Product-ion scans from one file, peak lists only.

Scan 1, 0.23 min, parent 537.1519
61.990 801
87.000 844
97.049 840
97.053 520
99.011 626
112.981 617
116.033 539
153.092 660
184.108 849
240.098 632
241.046 477
265.148 561
283.260 479
313.187 569
345.214 533
368.134 454
403.348 675
405.189 446
417.183 523
461.331 999
492.337 459
521.455 444

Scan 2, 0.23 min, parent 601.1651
111.021 24
119.038 89
255.235 38
283.266 19
417.026 24
473.139 24
473.286 52
474.289 18
481.039 44
487.118 26
489.281 37
535.137 22
537.113 50
537.152 335
537.196 15
538.156 72
545.051 56
551.131 67
553.146 15
587.149 16
599.149 27
601.165 999

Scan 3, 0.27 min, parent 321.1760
71.005 33
71.015 35
80.955 197
80.966 999
82.946 24
82.959 24
82.962 68
82.970 21
134.976 27

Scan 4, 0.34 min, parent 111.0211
102.931 31
102.950 79
102.955 26
103.932 29
111.021 999

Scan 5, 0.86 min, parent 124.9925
100.905 24
102.950 22
112.966 26
112.981 49
112.987 313
113.026 33
113.990 24
114.021 25
119.018 158
119.037 999
119.062 36
120.041 55
124.993 355

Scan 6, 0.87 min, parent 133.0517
101.026 30
102.949 26
111.022 24
112.965 33
112.976 46
112.987 176
113.012 20
113.026 51
113.033 20
113.037 42
115.022 25
118.993 31
119.016 83
119.037 813
119.060 32
120.039 46
124.971 25
124.979 49
124.993 302
125.997 20
130.968 25
133.052 999

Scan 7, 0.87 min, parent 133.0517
56.993 316
56.998 999
57.004 132
57.976 32
57.992 66
57.993 24
58.002 23
68.989 27
72.994 134
75.009 661
76.012 27
78.011 41
79.944 24
79.959 26
80.966 179
87.030 29
88.051 30
105.962 26
107.036 40
108.047 38
121.087 21
133.053 182

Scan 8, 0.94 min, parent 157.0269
101.025 90
112.971 61
112.987 355
113.014 43
113.026 128
113.037 51
119.037 999
119.061 34
120.041 41
132.031 169
132.846 45
132.857 55
132.869 414
133.051 119
133.993 71
134.841 35
134.850 59
134.866 407
135.972 68
136.864 121
146.048 49
157.027 518

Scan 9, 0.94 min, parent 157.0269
57.976 264
57.982 140
59.900 201
62.973 269
70.017 337
70.024 459
70.027 193
70.031 999
71.000 518
71.015 404
71.024 390
85.030 164
94.998 165
95.994 208
113.033 728
113.037 634
113.042 155
114.954 223
133.054 185

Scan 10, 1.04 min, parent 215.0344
112.987 185
113.026 85
119.024 184
119.037 999
132.869 396
134.852 73
134.867 485
136.864 135
141.870 111
143.866 68
160.834 74
160.844 220
162.841 201
164.837 80
168.838 271
170.815 69
170.825 75
170.835 358
172.832 266
174.829 133
179.057 98
215.035 510

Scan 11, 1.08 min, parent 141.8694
101.017 34
101.025 134
112.973 45
112.982 40
112.986 279
113.018 41
113.025 172
114.028 34
119.037 999
119.059 33
120.041 67
130.967 45
132.848 88
132.854 70
132.869 445
134.839 45
134.866 425
135.973 34
136.864 218
138.861 32
139.874 48
141.869 501

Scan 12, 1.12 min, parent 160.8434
111.021 8
112.986 32
119.013 21
119.017 39
119.037 264
119.062 9
120.039 12
130.967 15
132.845 7
132.863 10
132.869 59
134.847 9
134.857 19
134.867 63
136.864 39
141.848 7
141.869 57
143.866 21
146.939 8
158.825 8
158.847 59
160.844 999

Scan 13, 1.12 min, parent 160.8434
60.923 213
71.016 691
85.022 450
87.934 211
160.842 999

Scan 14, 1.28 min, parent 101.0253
101.011 179
101.025 999
101.048 27

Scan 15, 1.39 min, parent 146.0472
102.044 45
102.057 196
112.987 100
114.990 46
115.000 40
115.005 103
116.036 27
119.021 114
119.037 782
120.035 33
120.041 105
128.036 111
130.053 34
132.007 35
132.032 352
132.863 33
132.869 100
132.994 55
133.015 195
134.867 92
136.864 48
146.048 999

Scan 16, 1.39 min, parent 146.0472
56.944 48
59.010 91
60.900 101
74.022 38
75.902 39
85.018 75
102.040 216
102.046 148
102.050 288
102.056 999
102.063 173
103.059 124
123.961 42
128.026 131
128.037 293
129.023 68
146.045 81

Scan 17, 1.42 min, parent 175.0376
112.987 60
114.989 52
114.997 32
115.005 142
119.037 410
120.041 19
132.002 27
132.009 90
132.031 761
132.055 28
132.869 56
132.989 28
133.008 65
133.015 333
134.867 50
136.862 19
146.048 22
158.011 19
160.027 31
168.987 21
168.991 36
175.037 999

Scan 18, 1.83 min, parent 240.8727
119.023 157
119.038 999
133.016 80
147.032 47
152.988 53
191.021 65
196.978 76
222.863 43
234.844 49
234.865 51
234.874 239
236.872 237
237.825 61
237.862 78
237.873 327
238.833 57
238.848 61
238.856 70
238.862 59
238.872 324
238.882 43
240.873 547

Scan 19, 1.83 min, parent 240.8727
76.970 88
78.959 95
145.892 80
162.867 88
162.875 71
162.882 216
162.889 134
162.895 870
164.884 161
164.892 240
164.897 452
205.860 68
222.820 79
222.828 166
222.852 237
222.862 999
223.864 67
224.820 80
224.829 97
224.838 154
224.850 131
224.865 922

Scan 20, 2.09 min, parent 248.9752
115.001 31
115.005 37
119.022 170
119.037 999
119.061 38
120.041 110
133.015 38
191.004 29
191.022 70
194.907 67
227.203 45
234.873 92
236.871 60
237.863 38
237.873 89
238.871 110
238.990 32
239.873 58
240.855 32
240.873 113
242.876 73
248.975 671

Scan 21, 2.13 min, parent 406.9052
119.019 128
119.027 185
119.037 980
120.041 57
234.874 61
240.872 80
248.960 56
248.975 318
255.197 137
255.214 156
255.235 999
256.238 229
265.150 102
283.239 89
283.267 620
284.271 105
309.177 80
311.171 258
325.126 56
325.188 192
339.203 121
406.905 470
